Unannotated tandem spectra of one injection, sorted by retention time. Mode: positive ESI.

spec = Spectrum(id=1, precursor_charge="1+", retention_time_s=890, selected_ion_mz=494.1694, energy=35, ms2=[(152.011,1000),(243.067,31),(278.844,28),(296.853,153),(298.360,74),(359.800,46),(449.359,31),(475.319,28),(476.289,69),(484.335,43)])

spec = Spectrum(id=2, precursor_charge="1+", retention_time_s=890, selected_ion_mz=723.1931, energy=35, ms2=[(297.009,724),(377.214,293),(381.087,764),(442.857,1000),(533.025,332),(541.189,432),(704.826,308)])

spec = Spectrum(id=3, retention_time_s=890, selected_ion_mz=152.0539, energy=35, ms2=[(105.951,327),(134.850,1000)])

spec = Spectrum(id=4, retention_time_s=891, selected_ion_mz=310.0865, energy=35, ms2=[(145.875,25),(163.944,245),(180.975,1000),(235.023,166),(292.133,75)])

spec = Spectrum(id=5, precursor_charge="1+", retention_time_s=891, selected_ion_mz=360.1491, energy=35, ms2=[(269.227,142),(270.834,485),(314.803,389),(317.206,258),(318.237,145),(324.784,216),(325.903,172),(342.411,401),(343.132,1000),(344.146,368)])

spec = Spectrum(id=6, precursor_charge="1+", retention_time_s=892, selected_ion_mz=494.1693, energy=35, ms2=[(151.926,1000),(260.929,33),(296.140,35),(296.995,123),(309.138,24),(359.651,24),(448.212,47),(458.071,39),(474.065,34),(476.136,192)])

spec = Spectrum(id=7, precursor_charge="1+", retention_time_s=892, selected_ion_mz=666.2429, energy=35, ms2=[(289.000,28),(306.680,31),(444.295,29),(445.925,41),(474.995,33),(516.214,53),(522.297,37),(601.691,28),(648.584,1000),(649.257,246)])

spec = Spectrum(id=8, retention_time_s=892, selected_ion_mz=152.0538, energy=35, ms2=[(105.932,344),(134.852,1000)])

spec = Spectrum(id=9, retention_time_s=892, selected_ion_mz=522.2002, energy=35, ms2=[(271.290,113),(317.683,105),(324.981,398),(338.978,105),(388.176,225),(439.292,137),(451.028,162),(457.816,167),(485.900,104),(504.546,1000)])

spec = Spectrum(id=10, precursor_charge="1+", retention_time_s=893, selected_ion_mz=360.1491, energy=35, ms2=[(126.930,44),(162.940,40),(179.943,41),(198.089,58),(288.844,144),(306.814,120),(323.904,78),(324.848,1000),(342.307,118),(342.916,635)])

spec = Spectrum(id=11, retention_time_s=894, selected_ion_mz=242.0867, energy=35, ms2=[(83.952,222),(85.039,25),(98.085,37),(128.014,301),(129.120,44),(144.035,160),(168.099,45),(196.037,1000),(197.076,168),(213.154,53)])

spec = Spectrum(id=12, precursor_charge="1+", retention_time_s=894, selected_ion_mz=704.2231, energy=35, ms2=[(201.076,107),(218.944,490),(286.893,318),(328.966,216),(347.172,284),(365.075,1000),(450.810,228),(521.015,530),(541.678,104),(668.338,166)])

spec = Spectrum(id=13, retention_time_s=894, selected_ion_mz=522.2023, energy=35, ms2=[(283.963,294),(289.017,213),(325.103,941),(339.875,402),(342.690,1000),(438.698,208),(441.076,296),(486.375,236),(504.094,492),(504.738,418)])

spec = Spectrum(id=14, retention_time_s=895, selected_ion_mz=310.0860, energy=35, ms2=[(145.937,22),(163.988,231),(180.985,1000),(235.059,167),(292.082,72)])

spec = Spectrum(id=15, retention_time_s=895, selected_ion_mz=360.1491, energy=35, ms2=[(162.933,59),(180.040,68),(198.069,93),(258.876,52),(276.759,62),(288.871,167),(306.956,127),(323.952,137),(324.876,1000),(342.808,980)])

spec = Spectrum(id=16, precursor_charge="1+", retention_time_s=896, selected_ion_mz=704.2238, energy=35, ms2=[(218.996,530),(287.194,380),(328.811,173),(347.063,427),(364.677,1000),(365.298,550),(451.039,194),(457.022,161),(520.982,336),(668.618,286)])

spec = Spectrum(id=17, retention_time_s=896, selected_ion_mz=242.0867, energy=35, ms2=[(83.976,242),(98.015,49),(128.002,275),(129.060,52),(144.035,165),(168.090,41),(196.008,1000),(197.041,224),(213.157,52),(224.056,42)])

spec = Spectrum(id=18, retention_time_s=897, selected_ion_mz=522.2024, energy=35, ms2=[(325.096,1000),(339.162,397),(342.378,544),(343.085,674),(350.672,157),(362.160,166),(417.474,142),(478.254,232),(486.897,349),(504.724,985)])

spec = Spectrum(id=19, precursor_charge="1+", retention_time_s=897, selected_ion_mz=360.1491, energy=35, ms2=[(163.060,50),(180.190,59),(198.067,49),(276.758,36),(288.851,177),(306.759,143),(323.882,105),(324.771,1000),(342.189,76),(342.836,773)])

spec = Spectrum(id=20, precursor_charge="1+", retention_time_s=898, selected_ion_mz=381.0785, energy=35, ms2=[(201.001,701),(218.911,877),(251.088,127),(264.876,99),(275.005,74),(290.238,146),(291.077,229),(319.091,498),(345.033,225),(362.915,1000)])

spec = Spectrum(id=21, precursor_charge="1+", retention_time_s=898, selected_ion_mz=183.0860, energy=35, ms2=[(68.916,40),(98.867,22),(110.949,37),(128.937,113),(141.953,66),(146.940,609),(164.988,1000)])

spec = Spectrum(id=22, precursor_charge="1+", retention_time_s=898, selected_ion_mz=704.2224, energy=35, ms2=[(218.987,298),(287.087,283),(328.969,134),(346.989,145),(364.272,188),(364.984,1000),(397.004,92),(450.756,166),(456.816,131),(520.904,331)])

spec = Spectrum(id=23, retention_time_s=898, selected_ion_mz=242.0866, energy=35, ms2=[(83.945,243),(98.093,30),(128.016,342),(129.034,38),(143.975,159),(168.103,43),(196.065,1000),(197.114,203),(213.156,57),(223.901,68)])

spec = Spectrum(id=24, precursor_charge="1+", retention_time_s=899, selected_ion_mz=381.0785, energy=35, ms2=[(201.006,911),(210.102,63),(219.069,834),(251.183,276),(264.848,98),(290.120,207),(290.956,220),(319.030,687),(336.886,70),(363.074,1000)])

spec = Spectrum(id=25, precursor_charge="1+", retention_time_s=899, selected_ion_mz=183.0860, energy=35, ms2=[(68.884,37),(98.987,23),(111.026,31),(129.004,110),(141.919,66),(146.974,622),(164.967,1000)])

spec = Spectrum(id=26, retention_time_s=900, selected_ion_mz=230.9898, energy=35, ms2=[(141.946,474),(143.078,1000),(159.017,394),(168.927,159),(171.123,179),(183.988,373),(185.065,513),(212.123,502),(213.027,627),(214.033,664)])

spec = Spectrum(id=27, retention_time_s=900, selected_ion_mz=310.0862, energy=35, ms2=[(145.990,24),(163.967,250),(180.964,1000),(235.107,155),(292.054,71)])

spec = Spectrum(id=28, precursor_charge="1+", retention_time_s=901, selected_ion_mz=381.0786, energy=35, ms2=[(200.917,730),(219.046,704),(251.105,154),(290.059,107),(291.117,240),(319.060,583),(335.358,54),(344.920,119),(362.376,86),(363.082,1000)])

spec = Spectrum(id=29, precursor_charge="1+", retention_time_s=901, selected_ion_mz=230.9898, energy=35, ms2=[(142.079,583),(143.098,1000),(158.824,513),(168.015,194),(184.000,466),(185.004,687),(212.230,316),(213.081,666),(214.036,467),(222.003,231)])

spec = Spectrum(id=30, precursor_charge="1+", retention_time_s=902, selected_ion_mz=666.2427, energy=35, ms2=[(257.146,45),(474.107,74),(494.852,47),(495.578,249),(516.099,50),(550.534,52),(630.930,84),(643.198,171),(648.509,1000),(649.260,585)])

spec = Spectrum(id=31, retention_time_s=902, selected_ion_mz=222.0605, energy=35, ms2=[(104.959,44),(112.956,479),(122.944,272),(137.031,48),(143.009,81),(152.059,748),(168.967,553),(176.154,54),(204.027,1000),(204.954,739)])

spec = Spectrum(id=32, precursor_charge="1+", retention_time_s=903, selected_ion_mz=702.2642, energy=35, ms2=[(286.353,249),(491.367,328),(492.287,308),(509.971,376),(511.222,239),(512.230,276),(520.027,328),(535.675,1000),(536.406,405),(627.160,246)])

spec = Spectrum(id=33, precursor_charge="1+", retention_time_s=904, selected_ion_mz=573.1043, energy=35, ms2=[(381.013,524),(393.092,176),(397.042,238),(399.054,209),(411.109,276),(435.270,118),(439.058,558),(453.205,158),(537.071,194),(555.015,1000)])

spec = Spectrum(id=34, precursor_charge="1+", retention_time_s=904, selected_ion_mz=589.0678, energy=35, ms2=[(277.062,136),(306.942,239),(318.989,53),(336.829,91),(367.040,262),(390.906,144),(396.925,269),(409.007,607),(427.009,1000),(570.902,71)])

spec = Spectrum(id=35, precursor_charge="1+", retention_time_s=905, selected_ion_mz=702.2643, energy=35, ms2=[(337.019,228),(340.974,89),(491.309,140),(512.015,323),(536.123,1000),(579.454,226),(580.066,279),(666.253,291),(683.975,240)])

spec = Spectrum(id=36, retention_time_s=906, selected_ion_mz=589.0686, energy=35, ms2=[(276.992,119),(307.002,193),(319.034,32),(336.849,78),(366.869,233),(391.048,128),(396.989,249),(409.021,601),(426.958,1000),(570.899,86)])

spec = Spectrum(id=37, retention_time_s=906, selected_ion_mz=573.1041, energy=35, ms2=[(277.034,99),(321.073,94),(375.184,111),(380.973,1000),(393.206,199),(396.980,234),(411.062,467),(439.040,487),(536.928,172),(555.107,878)])

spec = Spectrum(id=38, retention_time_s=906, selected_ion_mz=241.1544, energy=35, ms2=[(83.973,203),(98.048,35),(126.006,26),(128.049,279),(144.103,142),(158.125,21),(168.129,51),(196.011,1000),(213.145,54),(223.104,60)])

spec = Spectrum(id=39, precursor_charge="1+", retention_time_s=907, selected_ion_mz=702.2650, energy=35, ms2=[(336.973,188),(360.240,339),(489.869,239),(491.210,353),(523.304,163),(536.143,612),(579.783,201),(638.496,201),(681.815,390),(684.432,1000)])

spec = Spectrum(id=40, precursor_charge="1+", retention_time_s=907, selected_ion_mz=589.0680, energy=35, ms2=[(276.988,95),(306.948,239),(336.727,93),(366.886,204),(391.024,116),(397.029,219),(409.090,594),(426.515,106),(427.125,1000),(570.948,64)])

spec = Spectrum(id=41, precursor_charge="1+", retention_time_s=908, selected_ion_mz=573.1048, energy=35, ms2=[(260.941,65),(276.832,81),(380.949,566),(393.178,90),(397.004,146),(411.108,259),(438.959,387),(469.106,110),(537.053,137),(555.028,1000)])

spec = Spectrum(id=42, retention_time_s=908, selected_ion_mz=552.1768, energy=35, ms2=[(245.069,483),(325.871,472),(372.085,843),(418.071,1000),(456.249,554),(460.697,554),(507.914,310),(509.342,335),(515.727,295),(533.847,789)])

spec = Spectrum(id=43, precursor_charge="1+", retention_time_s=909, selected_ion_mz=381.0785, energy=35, ms2=[(181.056,234),(201.096,146),(201.991,127),(219.092,119),(235.161,214),(253.053,677),(307.021,197),(320.141,157),(345.851,121),(363.912,1000)])

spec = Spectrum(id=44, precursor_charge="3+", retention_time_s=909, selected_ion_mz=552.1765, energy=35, ms2=[(351.109,391),(354.002,420),(379.381,306),(418.062,564),(436.235,1000),(454.037,454),(491.896,346),(507.145,323),(533.240,286),(542.489,428)])

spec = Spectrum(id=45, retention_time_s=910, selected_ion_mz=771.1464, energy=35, ms2=[(429.192,215),(439.031,137),(523.904,273),(578.811,235),(588.905,1000),(591.141,54)])

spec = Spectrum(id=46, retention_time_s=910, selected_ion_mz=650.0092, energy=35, ms2=[(339.933,558),(429.269,939),(446.536,338),(447.229,521),(458.214,837),(467.002,260),(473.191,1000),(521.198,706),(606.024,523),(632.372,755)])

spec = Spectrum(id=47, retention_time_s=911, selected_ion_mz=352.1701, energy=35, ms2=[(156.110,75),(189.971,266),(216.111,72),(234.731,75),(238.127,120),(261.144,346),(262.027,345),(305.700,238),(334.060,1000),(343.020,135)])

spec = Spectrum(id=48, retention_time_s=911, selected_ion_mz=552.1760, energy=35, ms2=[(287.937,743),(336.902,792),(387.165,1000),(423.027,672),(434.168,839),(436.132,794),(447.135,600),(499.093,659),(533.628,669),(534.277,598)])

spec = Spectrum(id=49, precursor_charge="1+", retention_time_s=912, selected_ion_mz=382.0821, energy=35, ms2=[(180.987,181),(202.021,279),(219.014,139),(220.019,146),(253.059,734),(307.110,203),(319.251,120),(320.052,139),(345.853,212),(363.935,1000)])

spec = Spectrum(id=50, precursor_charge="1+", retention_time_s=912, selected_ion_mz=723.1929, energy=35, ms2=[(320.957,94),(381.179,286),(423.106,233),(493.408,473),(530.990,1000),(549.243,327),(588.954,179),(603.412,213),(624.961,380),(633.218,158)])

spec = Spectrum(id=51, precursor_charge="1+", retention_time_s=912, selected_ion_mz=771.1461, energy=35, ms2=[(427.130,49),(578.944,297),(589.077,1000),(608.880,137),(671.094,77)])

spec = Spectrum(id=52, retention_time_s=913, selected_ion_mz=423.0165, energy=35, ms2=[(317.057,60),(330.770,49),(335.219,37),(342.934,82),(361.105,63),(363.081,163),(379.242,381),(387.015,69),(391.001,69),(404.966,1000)])

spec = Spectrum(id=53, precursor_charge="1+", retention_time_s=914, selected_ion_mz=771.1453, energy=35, ms2=[(397.072,114),(520.696,66),(579.146,199),(588.958,1000),(591.088,82),(608.906,66),(674.912,203)])

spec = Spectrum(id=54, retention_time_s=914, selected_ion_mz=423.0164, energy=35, ms2=[(260.956,110),(317.158,126),(335.183,68),(361.089,103),(362.962,211),(379.092,320),(386.821,113),(387.443,49),(404.283,156),(405.054,1000)])

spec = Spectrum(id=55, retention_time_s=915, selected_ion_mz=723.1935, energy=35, ms2=[(321.027,606),(381.026,742),(518.646,236),(530.988,1000)])

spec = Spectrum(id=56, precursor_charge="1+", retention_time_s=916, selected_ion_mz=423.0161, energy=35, ms2=[(317.078,75),(330.936,100),(334.758,62),(360.989,55),(363.016,123),(376.999,83),(378.700,57),(379.331,313),(386.917,80),(404.949,1000)])

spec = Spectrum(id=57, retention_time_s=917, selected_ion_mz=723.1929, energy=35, ms2=[(382.197,339),(483.008,227),(531.093,1000),(532.798,625),(542.966,596),(589.088,426),(625.206,655),(663.002,927)])

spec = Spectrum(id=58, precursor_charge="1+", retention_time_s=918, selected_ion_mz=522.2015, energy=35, ms2=[(162.865,252),(201.760,212),(325.126,1000),(342.264,510),(343.007,866),(370.776,203),(444.321,217),(486.559,522),(504.390,624),(505.030,513)])

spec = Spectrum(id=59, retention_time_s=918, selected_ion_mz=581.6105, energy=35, ms2=[(234.870,549),(399.184,560),(405.292,385),(410.328,394),(429.173,444),(485.056,515),(536.622,350),(563.035,1000),(564.089,348),(573.462,429)])

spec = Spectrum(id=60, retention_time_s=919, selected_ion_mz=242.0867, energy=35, ms2=[(84.013,252),(98.073,43),(128.046,303),(144.085,160),(168.010,37),(196.030,1000),(197.063,217),(213.120,54),(223.902,212),(224.867,50)])

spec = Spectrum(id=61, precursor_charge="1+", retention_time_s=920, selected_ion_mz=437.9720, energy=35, ms2=[(394.035,1000),(419.990,83)])

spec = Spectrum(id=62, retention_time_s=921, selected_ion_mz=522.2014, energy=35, ms2=[(324.154,417),(325.066,715),(339.319,234),(342.402,601),(343.166,428),(393.140,412),(424.082,242),(486.886,606),(504.403,1000),(505.206,213)])

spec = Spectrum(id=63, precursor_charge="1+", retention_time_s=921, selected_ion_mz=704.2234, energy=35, ms2=[(219.028,358),(269.050,74),(287.095,342),(347.161,248),(364.951,1000),(415.039,132),(450.767,112),(520.869,379),(614.919,118),(650.564,89)])

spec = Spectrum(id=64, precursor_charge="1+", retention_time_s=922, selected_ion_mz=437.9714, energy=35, ms2=[(391.998,26),(393.953,1000),(419.165,33),(420.056,92)])

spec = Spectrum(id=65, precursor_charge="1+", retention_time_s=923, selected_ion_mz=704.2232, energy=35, ms2=[(219.002,407),(287.129,334),(322.391,74),(329.017,304),(346.985,278),(364.388,215),(365.044,1000),(451.045,219),(456.653,114),(520.960,678)])

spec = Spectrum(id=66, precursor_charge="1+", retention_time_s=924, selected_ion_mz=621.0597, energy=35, ms2=[(384.069,55),(409.014,83),(411.102,68),(412.990,86),(427.473,107),(429.157,1000),(450.945,47),(523.370,49),(532.576,96),(602.146,48)])

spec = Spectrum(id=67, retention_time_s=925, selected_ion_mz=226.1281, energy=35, ms2=[(106.971,23),(120.063,23),(162.824,86),(180.046,45),(190.923,158),(207.981,377),(208.876,1000)])

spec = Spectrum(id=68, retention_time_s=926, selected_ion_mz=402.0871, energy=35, ms2=[(126.992,73),(203.837,68),(204.978,1000),(209.974,133),(250.233,79),(327.268,74),(340.350,430),(356.432,158),(373.404,124),(383.696,166)])

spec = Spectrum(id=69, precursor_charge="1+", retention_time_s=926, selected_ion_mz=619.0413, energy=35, ms2=[(307.155,50),(366.910,55),(411.111,21),(426.313,77),(427.057,1000),(439.091,157)])

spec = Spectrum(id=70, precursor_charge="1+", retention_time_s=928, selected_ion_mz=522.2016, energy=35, ms2=[(324.730,1000),(342.720,493),(357.042,70),(374.912,65),(393.091,114),(423.892,139),(439.336,78),(487.266,62),(503.962,445),(504.790,201)])

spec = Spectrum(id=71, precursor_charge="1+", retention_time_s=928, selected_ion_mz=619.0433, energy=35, ms2=[(323.282,55),(347.084,66),(409.239,63),(429.107,1000),(441.002,126),(522.766,80),(523.691,107),(599.294,79),(600.195,74),(603.054,60)])

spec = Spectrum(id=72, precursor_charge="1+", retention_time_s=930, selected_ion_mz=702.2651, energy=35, ms2=[(313.057,406),(403.089,431),(509.789,1000),(535.031,749),(536.223,859),(568.939,478),(604.179,358),(610.677,359),(643.661,729),(684.342,286)])

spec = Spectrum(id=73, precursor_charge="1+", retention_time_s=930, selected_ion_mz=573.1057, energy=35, ms2=[(290.938,109),(321.023,198),(335.981,90),(381.112,817),(411.218,298),(439.003,358),(469.159,71),(476.355,116),(537.286,285),(555.134,1000)])

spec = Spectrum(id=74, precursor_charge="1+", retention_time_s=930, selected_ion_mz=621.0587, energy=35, ms2=[(326.888,33),(339.219,79),(411.228,36),(413.332,28),(425.187,48),(429.189,1000),(491.161,95),(522.898,38),(577.946,40),(602.583,36)])

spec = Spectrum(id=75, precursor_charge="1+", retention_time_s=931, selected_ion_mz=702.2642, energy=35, ms2=[(512.280,662),(520.040,391),(536.275,1000),(554.187,271),(580.570,650),(684.086,699)])

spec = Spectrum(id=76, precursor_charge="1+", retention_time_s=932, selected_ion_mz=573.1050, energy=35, ms2=[(321.080,143),(380.936,614),(392.958,131),(397.122,88),(411.160,235),(439.095,514),(481.559,101),(537.093,229),(555.161,1000),(556.846,84)])

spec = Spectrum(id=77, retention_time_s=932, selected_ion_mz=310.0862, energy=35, ms2=[(117.992,24),(163.879,232),(180.947,1000),(235.041,122),(292.179,80)])

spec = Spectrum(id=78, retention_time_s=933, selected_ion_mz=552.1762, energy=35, ms2=[(245.159,222),(280.989,239),(317.067,203),(338.365,246),(360.111,273),(420.088,160),(468.012,265),(533.495,1000),(534.120,447),(535.023,274)])

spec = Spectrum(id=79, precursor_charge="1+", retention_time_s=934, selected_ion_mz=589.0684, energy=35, ms2=[(277.014,123),(307.062,175),(318.998,51),(336.835,81),(367.009,243),(390.987,123),(397.005,275),(408.942,597),(426.991,1000),(570.928,80)])

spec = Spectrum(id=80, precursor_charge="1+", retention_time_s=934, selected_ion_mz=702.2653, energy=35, ms2=[(359.767,86),(511.926,130),(535.397,458),(536.371,1000),(639.961,112),(667.001,182)])

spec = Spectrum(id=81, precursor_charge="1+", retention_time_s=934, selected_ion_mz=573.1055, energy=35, ms2=[(320.784,235),(380.984,750),(392.944,111),(410.980,108),(426.053,90),(438.989,525),(467.124,74),(537.287,146),(554.312,125),(554.986,1000)])

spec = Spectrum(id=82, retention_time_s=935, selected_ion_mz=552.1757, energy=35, ms2=[(417.109,332),(418.042,305),(420.233,337),(436.368,414),(463.565,1000),(481.207,402),(485.067,221),(531.403,613),(534.093,361),(536.275,259)])

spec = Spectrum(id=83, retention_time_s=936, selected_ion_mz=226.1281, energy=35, ms2=[(165.980,22),(180.021,50),(184.982,22),(190.928,134),(208.034,491),(208.819,1000)])

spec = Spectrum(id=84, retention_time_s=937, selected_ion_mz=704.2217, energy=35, ms2=[(219.018,569),(269.076,107),(286.916,137),(329.229,220),(346.875,249),(364.809,1000),(450.935,173),(521.085,168),(618.344,133),(667.719,283)])

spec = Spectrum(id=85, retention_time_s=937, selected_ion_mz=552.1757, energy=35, ms2=[(347.895,401),(359.996,856),(390.036,310),(401.181,456),(404.141,327),(453.909,869),(462.906,314),(497.170,304),(508.045,491),(534.499,1000)])

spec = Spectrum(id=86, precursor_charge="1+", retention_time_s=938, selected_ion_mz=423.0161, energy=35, ms2=[(225.282,67),(316.894,101),(330.859,62),(334.956,177),(363.076,114),(377.227,154),(379.110,134),(387.033,65),(404.455,143),(405.083,1000)])

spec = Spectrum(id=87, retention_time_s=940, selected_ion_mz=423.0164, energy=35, ms2=[(230.971,73),(317.091,104),(332.872,52),(335.030,148),(361.042,85),(363.022,172),(379.126,164),(387.018,107),(391.022,72),(404.981,1000)])

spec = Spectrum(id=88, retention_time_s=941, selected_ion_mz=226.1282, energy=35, ms2=[(162.898,87),(180.004,29),(190.791,124),(198.194,22),(208.016,302),(208.866,1000)])

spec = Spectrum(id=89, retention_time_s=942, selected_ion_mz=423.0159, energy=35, ms2=[(230.967,55),(307.194,70),(317.128,111),(331.118,76),(335.006,125),(361.100,54),(379.235,272),(387.084,135),(391.029,77),(404.913,1000)])

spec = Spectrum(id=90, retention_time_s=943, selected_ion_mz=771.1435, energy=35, ms2=[(427.172,150),(578.997,500),(589.139,1000),(638.437,165)])

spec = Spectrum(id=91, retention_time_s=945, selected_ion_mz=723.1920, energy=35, ms2=[(294.740,626),(380.862,1000),(404.833,350),(406.856,596),(453.021,463),(541.276,488),(543.123,404)])

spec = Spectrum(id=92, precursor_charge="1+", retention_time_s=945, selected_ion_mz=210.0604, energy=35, ms2=[(104.932,108),(120.942,34),(122.842,37),(138.955,50),(147.066,35),(192.970,1000),(194.003,104)])

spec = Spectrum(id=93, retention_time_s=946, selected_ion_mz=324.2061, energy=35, ms2=[(212.124,27),(268.130,1000)])

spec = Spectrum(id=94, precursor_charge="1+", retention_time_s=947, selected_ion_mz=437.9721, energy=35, ms2=[(347.913,26),(392.067,28),(394.027,1000),(419.995,86)])

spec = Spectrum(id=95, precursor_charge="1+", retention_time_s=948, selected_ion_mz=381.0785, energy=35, ms2=[(201.002,461),(219.072,368),(251.089,91),(275.092,55),(290.977,84),(319.051,171),(334.921,32),(337.153,39),(344.905,165),(362.981,1000)])

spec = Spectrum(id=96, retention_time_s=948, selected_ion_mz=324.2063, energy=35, ms2=[(212.182,25),(268.142,1000)])

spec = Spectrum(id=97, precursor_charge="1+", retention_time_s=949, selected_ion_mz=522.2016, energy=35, ms2=[(162.988,84),(288.857,90),(324.814,1000),(342.139,275),(343.027,194),(346.704,107),(486.125,205),(486.928,345),(503.793,270),(504.665,666)])

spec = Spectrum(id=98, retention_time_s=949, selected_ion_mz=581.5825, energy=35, ms2=[(269.051,578),(306.931,267),(399.117,483),(400.841,192),(419.056,307),(428.932,1000),(461.978,233),(483.159,179),(485.537,218),(500.117,577)])

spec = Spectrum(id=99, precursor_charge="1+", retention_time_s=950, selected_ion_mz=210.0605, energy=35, ms2=[(174.898,59),(192.937,1000)])

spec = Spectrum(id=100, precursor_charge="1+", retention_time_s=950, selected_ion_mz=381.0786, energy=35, ms2=[(200.957,277),(219.051,281),(247.003,35),(251.046,84),(265.184,28),(274.988,119),(290.856,68),(319.053,179),(345.044,116),(363.026,1000)])

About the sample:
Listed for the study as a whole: Petroselinum crispum, blank sample
MS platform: LTQ-FT (Thermo Fisher Scientific)
Run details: treatment: greenhouse grown, 34S labeled; organism: Petroselinum crispum; tissue: shoot; cultivar: Paramount
Study: LC-MS analysis of parsley
